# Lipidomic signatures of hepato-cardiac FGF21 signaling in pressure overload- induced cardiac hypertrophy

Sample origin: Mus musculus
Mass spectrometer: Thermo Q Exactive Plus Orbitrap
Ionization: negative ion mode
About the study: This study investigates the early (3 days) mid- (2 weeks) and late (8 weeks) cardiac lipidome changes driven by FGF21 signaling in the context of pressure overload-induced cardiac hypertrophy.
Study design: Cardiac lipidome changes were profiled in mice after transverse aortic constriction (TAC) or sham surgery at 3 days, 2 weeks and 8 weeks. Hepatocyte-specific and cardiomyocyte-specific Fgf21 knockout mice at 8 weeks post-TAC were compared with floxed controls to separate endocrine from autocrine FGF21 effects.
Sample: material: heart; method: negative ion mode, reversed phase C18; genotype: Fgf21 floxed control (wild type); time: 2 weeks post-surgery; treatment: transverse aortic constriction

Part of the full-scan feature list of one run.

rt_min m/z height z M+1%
14.24 527.0152 6.5e4 - -
14.26 720.5249 3.4e5 1 49
14.26 156.9798 3.3e5 - -
14.26 812.6082 2.4e5 - -
14.26 200.9972 1.6e5 - -
14.26 784.6236 1.5e5 1 59
14.26 308.9982 1.3e5 - -
14.26 547.0215 9.4e4 - -
14.26 365.0247 9.2e4 - -
14.26 173.0808 8.1e4 - -
14.26 583.0401 8.1e4 - -
14.26 467.0142 8.1e4 - -
14.26 315.0080 8.0e4 - -
14.26 427.0215 7.9e4 - -
14.26 653.0449 7.7e4 - -
14.26 511.0401 7.7e4 - -
14.26 277.0108 7.5e4 - -
14.26 321.0184 7.3e4 - -
14.26 180.9908 6.9e4 - -
14.26 408.9931 6.8e4 - -
14.26 719.4668 6.8e4 - -
14.26 627.0464 6.7e4 - -
14.28 358.9956 8.9e4 - -
14.28 413.0059 8.8e4 - -
14.28 305.0233 8.7e4 - -
14.28 401.0061 8.7e4 - -
14.28 463.0228 8.1e4 - -
14.28 377.0051 7.0e4 - -
14.28 517.0312 6.7e4 - -
14.28 403.0021 6.7e4 - -
14.28 671.0536 6.6e4 - -
14.28 495.0457 6.5e4 - -
14.30 1052.7706 3.0e5 1 61
14.30 924.6772 2.3e5 - -
14.30 353.0248 8.3e4 - -
14.30 467.0340 6.6e4 - -
14.30 435.0277 6.5e4 - -
14.31 718.6364 2.8e5 1 45
14.32 1057.7496 3.4e5 1 67
14.32 301.0121 6.9e4 - -
14.33 876.6506 3.0e5 1 68
14.33 206.9417 1.1e5 - -
14.33 551.0336 7.5e4 - -
14.33 335.0143 7.4e4 - -
14.33 999.5650 6.7e4 - -
14.35 804.6043 1.5e5 1 79
14.35 714.6090 1.3e5 - -
14.35 724.5392 8.6e4 - -
14.35 459.0279 7.3e4 - -
14.36 760.6086 3.6e5 - -
14.36 684.5880 1.8e5 1 35
14.36 746.5413 9.5e4 - -
14.36 646.6176 7.5e4 - -
14.36 238.9947 6.5e4 - -
14.37 206.9720 1.0e5 - -
14.37 230.9884 8.4e4 - -
14.37 670.5825 7.4e4 - -
14.38 984.7446 1.5e5 1 56
14.38 857.6769 1.5e5 - -
14.38 1083.7646 6.7e4 1 90
14.39 204.9396 2.7e5 - -
14.39 200.9393 1.1e5 - -
14.40 222.8840 2.6e5 - -
14.40 203.9402 1.1e5 - -
14.42 212.9974 7.3e4 - -
14.43 888.6502 7.2e4 1 77
14.44 987.6864 7.8e4 1 77
14.44 1022.6388 7.6e4 - -
14.44 858.6415 6.5e4 1 67
14.45 711.6272 2.2e5 - -
14.45 684.6085 6.8e4 - -
14.47 685.6114 1.9e5 1 42
14.47 658.5926 7.2e4 - -
14.48 858.7055 2.4e5 - -
14.48 222.8840 2.4e5 - -
14.48 902.6876 1.2e5 1 57
14.48 972.6836 1.1e5 - -
14.51 202.9389 1.9e5 - -
14.52 820.6145 2.9e5 1 50
14.52 723.6272 9.0e4 - -
14.52 207.1383 8.6e4 - -
14.52 983.7339 7.4e4 - -
14.54 729.6372 1.6e5 - -
14.54 423.0081 8.8e4 - -
14.55 852.6502 3.1e5 1 68
14.55 160.9727 2.2e5 - -
14.55 165.8361 1.2e5 - -
14.55 389.0063 8.3e4 - -
14.55 431.0169 7.2e4 - -
14.55 349.0139 7.1e4 - -
14.55 336.9938 7.1e4 - -
14.57 174.9550 3.3e5 - -
14.57 202.8564 3.2e5 - -
14.57 168.8352 2.9e5 - -
14.57 694.6362 2.8e5 - -
14.57 784.6238 2.7e5 1 39
14.57 217.9005 2.6e5 - -
14.57 192.9280 2.3e5 - -
14.57 758.6081 2.1e5 - -
14.57 167.8333 1.6e5 - -
14.57 723.4984 1.6e5 - -
14.57 244.9533 1.6e5 - -
14.57 609.5588 1.5e5 - -
14.57 185.9102 1.4e5 - -
14.57 581.5271 1.4e5 1 30
14.57 895.5569 1.4e5 - -
14.57 260.8993 1.3e5 - -
14.57 177.9484 1.2e5 - -
14.57 848.6761 1.1e5 - -
14.57 242.1761 1.0e5 - -
14.57 160.9785 9.9e4 - -
14.57 710.6317 8.2e4 - -
14.57 199.8638 7.9e4 - -
14.57 858.6801 7.6e4 - -
14.57 157.8998 7.5e4 - -
14.57 193.0861 7.0e4 - -
14.57 189.8606 6.8e4 - -
14.57 874.6915 6.7e4 - -
14.57 194.9235 6.7e4 - -
14.57 218.8753 6.7e4 - -
14.57 340.2039 6.7e4 - -
14.57 173.8813 6.6e4 - -
14.57 276.9237 6.4e4 - -
14.61 192.8555 3.8e5 - -
14.61 1054.7864 3.1e5 1 68
14.61 301.9561 2.9e5 1 20
14.61 1035.7654 2.7e5 1 76
14.61 341.8581 2.7e5 - -
14.61 153.8674 2.5e5 - -
14.61 340.9411 2.4e5 - -
14.61 172.8291 2.1e5 - -
14.61 342.8559 2.1e5 - -
14.61 216.8799 2.1e5 - -
14.61 171.8843 2.0e5 - -
14.61 293.1765 1.9e5 - -
14.61 256.9066 1.7e5 - -
14.61 155.8645 1.6e5 - -
14.61 197.8514 1.4e5 - -
14.61 243.9136 1.2e5 - -
14.61 638.5934 1.1e5 - -
14.61 340.8601 1.1e5 - -
14.61 343.8538 1.1e5 - -
14.61 287.9041 1.0e5 - -
14.61 172.8309 9.5e4 - -
14.61 307.9046 9.1e4 - -
14.61 213.9105 8.9e4 - -
14.61 210.9160 7.7e4 - -
14.61 209.8222 7.6e4 - -
14.61 187.0967 7.3e4 - -
14.61 928.7038 6.7e4 - -
14.61 200.8873 6.7e4 - -
14.62 401.8816 3.3e5 - -
14.62 277.8751 3.1e5 1 26
14.62 221.8293 1.5e5 - -
14.62 220.8325 1.2e5 - -
14.62 195.8544 1.2e5 - -
14.62 216.8456 9.5e4 - -
14.64 219.8748 1.7e5 - -
14.65 283.7820 1.2e5 - -
14.65 198.9036 1.1e5 - -
14.65 786.6406 7.6e4 - -
14.66 402.8815 1.3e5 - -
14.68 878.6664 2.0e5 1 59
14.68 314.8663 1.1e5 - -
14.69 840.6506 7.2e4 1 57
14.71 763.6050 1.7e5 1 66
14.71 212.9974 8.3e4 - -
14.72 1004.7715 1.2e5 1 68
14.72 245.0041 6.8e4 - -
14.73 890.6876 3.5e5 1 55
14.73 887.7246 3.4e5 1 61
14.73 201.9400 1.8e5 - -
14.74 779.5999 2.9e5 1 59
14.75 796.6145 2.6e5 1 50
14.76 916.7035 3.8e5 1 62
14.79 720.6526 3.7e5 1 40
14.79 652.6263 2.1e5 1 51
14.79 1467.9360 1.1e5 1 85
14.79 698.6137 8.8e4 - -
14.80 671.4672 8.8e4 1 49
14.80 726.6631 8.6e4 1 71
14.81 212.9975 8.0e4 - -
14.82 762.6239 3.9e5 1 50
14.82 1012.7742 2.0e5 1 73
14.82 186.9979 1.3e5 - -
14.82 417.0174 1.0e5 - -
14.82 276.9918 9.8e4 - -
14.82 928.5757 9.7e4 1 45
14.82 884.7214 9.7e4 - -
14.82 1038.7882 7.4e4 1 70
14.82 515.0152 6.8e4 - -
14.82 271.0014 6.5e4 - -
14.83 806.6193 2.4e5 1 42
14.83 648.6339 2.4e5 1 37
14.83 226.9946 1.4e5 - -
14.83 678.6416 1.0e5 - -
14.83 766.5664 8.5e4 - -
14.83 463.0230 7.3e4 - -
14.83 326.1884 7.3e4 - -
14.84 648.6229 3.0e5 1 55
14.84 1028.7707 1.6e5 1 60
14.84 985.7489 1.5e5 1 77
14.84 974.8228 1.1e5 - -
14.84 483.0091 8.5e4 - -
14.84 257.0054 7.6e4 - -
14.85 1367.9035 1.1e5 1 72
14.85 268.9859 9.7e4 - -
14.85 569.0243 7.6e4 - -
14.85 481.3331 6.9e4 - -
14.87 682.6368 1.9e5 1 46
14.87 1011.7658 1.4e5 - -
14.88 581.5275 1.2e5 - -
14.89 609.5585 1.2e5 1 38
14.91 720.6528 2.0e5 1 53
14.92 473.2832 1.4e5 - -
14.92 817.6522 9.4e4 - -
14.94 1037.7818 9.7e4 - -
14.96 1156.7277 1.5e5 1 79
14.96 234.8197 8.4e4 - -
14.97 1056.8024 3.3e5 1 74
14.97 325.1851 3.2e5 - -
14.97 222.8839 2.3e5 - -
14.97 1393.9192 1.3e5 1 90
14.99 297.1535 1.2e5 - -
15.00 1443.9353 3.7e5 1 102
15.00 722.4720 2.8e5 2 86
15.00 793.6155 1.6e5 - -
15.00 1467.9328 1.5e5 1 87
15.00 759.4799 8.3e4 2 99
15.01 734.4722 1.3e5 2 76
15.04 666.6414 1.1e5 1 41
15.07 842.6655 9.2e4 1 58
15.09 822.6297 1.0e5 1 64
15.09 879.4594 7.9e4 1 50
15.09 725.6425 6.8e4 1 47
15.10 1433.9502 1.8e5 1 87
15.12 779.5819 1.5e5 1 50
15.12 892.7416 1.3e5 1 56
15.12 1032.8019 1.0e5 1 70
15.13 760.4876 3.0e5 2 96
15.13 696.6523 1.6e5 - -
15.13 772.4876 1.5e5 2 119
15.13 473.2830 1.2e5 1 35
15.13 1369.9186 8.7e4 1 79
15.14 200.8580 2.9e5 - -
15.14 258.9009 7.7e4 - -
15.17 918.7572 7.8e4 - -
15.18 1483.9638 1.5e5 1 98
15.18 226.9944 7.8e4 - -
15.20 1040.8059 9.5e4 - -
15.23 1469.9457 3.7e5 - -
15.23 1013.7797 1.3e5 1 70
15.25 1418.9171 7.6e4 - -
15.25 1390.8852 6.5e4 - -
15.26 695.4662 1.9e5 - -
15.26 710.6674 1.1e5 - -
15.26 152.9944 7.5e4 - -
15.27 1476.4223 1.3e5 - -
15.28 725.4855 2.9e5 - -
15.28 1477.4254 2.0e5 - -
15.29 680.6566 1.3e5 - -
15.31 1155.8294 1.8e5 2 194
15.31 1169.8398 9.1e4 - -
15.33 1181.8406 1.2e5 - -
15.33 1180.8365 6.7e4 - -
15.34 735.4798 7.5e4 2 121
15.36 1409.9501 1.5e5 1 96
15.37 761.4951 3.7e5 2 95
15.40 391.0021 6.8e4 - -
15.41 218.9879 9.5e4 - -
15.42 323.0137 8.3e4 - -
15.44 1461.9809 3.0e5 1 101
15.44 201.8582 9.5e4 - -
15.44 341.0043 7.9e4 - -
15.44 1429.9555 7.0e4 1 100
15.44 269.1315 6.7e4 - -
15.44 241.0102 6.6e4 - -
15.45 186.1026 2.5e5 1 13
15.45 258.9009 1.4e5 - -
15.45 156.9797 1.0e5 - -
15.45 159.9775 7.7e4 - -
15.45 212.9101 7.5e4 - -
15.45 308.9981 7.1e4 - -
15.45 192.9884 6.9e4 - -
15.45 233.0039 6.8e4 - -
15.46 159.9744 2.3e5 - -
15.46 473.2829 1.5e5 - -
15.46 259.0011 1.2e5 - -
15.47 200.9972 7.1e4 - -
15.47 387.0271 6.5e4 - -
15.48 250.9947 7.7e4 - -
15.48 405.0172 7.1e4 - -
15.49 711.4794 1.9e5 2 106
15.51 1175.3488 9.1e4 2 71
15.52 1455.9647 3.3e5 1 89
15.52 1420.9359 9.6e4 - -
15.53 1481.9808 1.5e5 1 107
15.54 1478.4383 1.2e5 2 122
15.55 920.7720 2.5e5 1 52
15.56 1491.9485 8.3e4 - -
15.57 609.5580 1.2e5 - -
15.57 834.4786 8.7e4 - -
15.58 947.7910 1.4e5 - -
15.59 749.4948 1.6e5 1 73
15.59 946.7877 1.5e5 - -
15.60 1481.0100 1.3e5 - -
15.60 846.7565 7.1e4 - -
15.62 200.8579 2.5e5 - -
15.62 232.9617 2.1e5 - -
15.62 833.4753 1.3e5 - -
15.62 1163.3495 6.8e4 2 83
15.63 1411.9659 1.4e5 1 101
15.64 751.0045 1.1e5 - -
15.65 1188.3573 7.5e4 - -
15.66 200.1185 7.0e4 - -
15.67 1198.8797 2.1e5 1 95
15.67 762.5033 1.2e5 2 79
15.68 1224.8950 1.5e5 1 83
15.70 862.6855 1.1e5 1 70
15.74 258.9008 1.4e5 - -
15.74 419.0331 7.5e4 - -
15.76 1407.9715 2.8e5 1 92
15.76 201.8582 1.2e5 - -
15.76 1373.9497 8.1e4 1 80
15.76 192.9885 7.5e4 - -
15.77 481.3328 7.9e4 - -
15.78 1433.9867 1.8e5 1 78
15.78 218.9880 9.0e4 - -
15.78 1242.9052 8.7e4 1 103
15.78 487.0204 8.4e4 - -
15.79 1457.9836 2.3e5 1 112
15.81 218.9878 7.3e4 - -
15.82 712.4873 1.4e5 2 114
15.88 1484.0010 2.2e5 1 97
15.88 833.4751 8.0e4 1 39
15.93 1413.9819 1.3e5 1 81
15.94 1177.8711 1.3e5 2 144
15.94 751.5106 1.2e5 2 107
15.94 1164.8630 1.1e5 2 135
15.94 737.4956 9.8e4 2 84
15.95 723.4983 1.4e5 - -
15.95 750.5034 8.0e4 2 92
15.96 1439.9976 2.6e5 1 97
15.96 948.8041 1.9e5 1 59
15.96 723.4803 1.2e5 2 107
15.96 1000.8358 7.2e4 1 61
15.98 1100.8281 1.7e5 1 80
15.99 732.5036 1.1e5 2 83
16.00 974.8200 1.5e5 1 74
16.01 1226.9108 1.9e5 1 77
16.03 1409.9872 1.5e5 1 86
16.03 1492.0280 6.9e4 1 102
16.05 186.9979 6.8e4 - -
16.05 230.9883 6.5e4 - -
16.06 186.1027 3.1e5 - -
16.07 218.9880 9.6e4 - -
16.09 1436.0022 1.9e5 - -
16.09 1404.9922 1.4e5 - -
16.10 1458.0248 8.7e4 - -
16.12 1437.0059 1.5e5 1 64
16.12 848.7726 6.8e4 1 52
16.12 465.0181 6.6e4 - -
16.14 1486.0170 1.6e5 1 98
16.19 988.8356 8.5e4 1 93
16.22 297.1534 1.9e5 1 24
16.22 326.1884 1.1e5 - -
16.22 265.1482 7.8e4 - -
16.23 339.2006 3.5e5 1 22
16.24 1442.0130 1.4e5 1 88
16.24 325.1808 7.3e4 - -
16.26 726.5031 2.7e5 2 77
16.26 752.5188 1.2e5 2 103
16.26 178.8576 1.2e5 - -
16.26 1415.9977 9.2e4 1 90
16.26 1469.0319 8.6e4 - -
16.26 216.8532 8.3e4 - -
16.26 699.4981 8.1e4 - -
16.28 167.8333 3.9e5 - -
16.28 198.8636 3.7e5 - -
16.28 189.8605 3.5e5 - -
16.28 723.4804 3.1e5 2 80
16.28 168.8351 2.8e5 - -
16.28 162.8413 2.4e5 - -
16.28 164.8383 2.1e5 - -
16.28 194.9050 2.1e5 - -
16.28 713.4960 2.0e5 2 82
16.28 180.8585 1.7e5 - -
16.28 187.9409 1.7e5 - -
16.28 202.8564 1.6e5 - -
16.28 341.8581 1.5e5 - -
16.28 177.8590 1.3e5 - -
16.28 196.9006 1.2e5 - -
16.28 747.4806 1.1e5 2 55
16.28 172.8309 1.0e5 - -
16.28 342.8558 1.0e5 - -
16.28 183.8969 1.0e5 - -
16.28 340.8603 9.0e4 - -
16.28 275.1658 8.6e4 - -
16.28 213.8792 8.5e4 - -
16.28 164.8372 8.1e4 - -
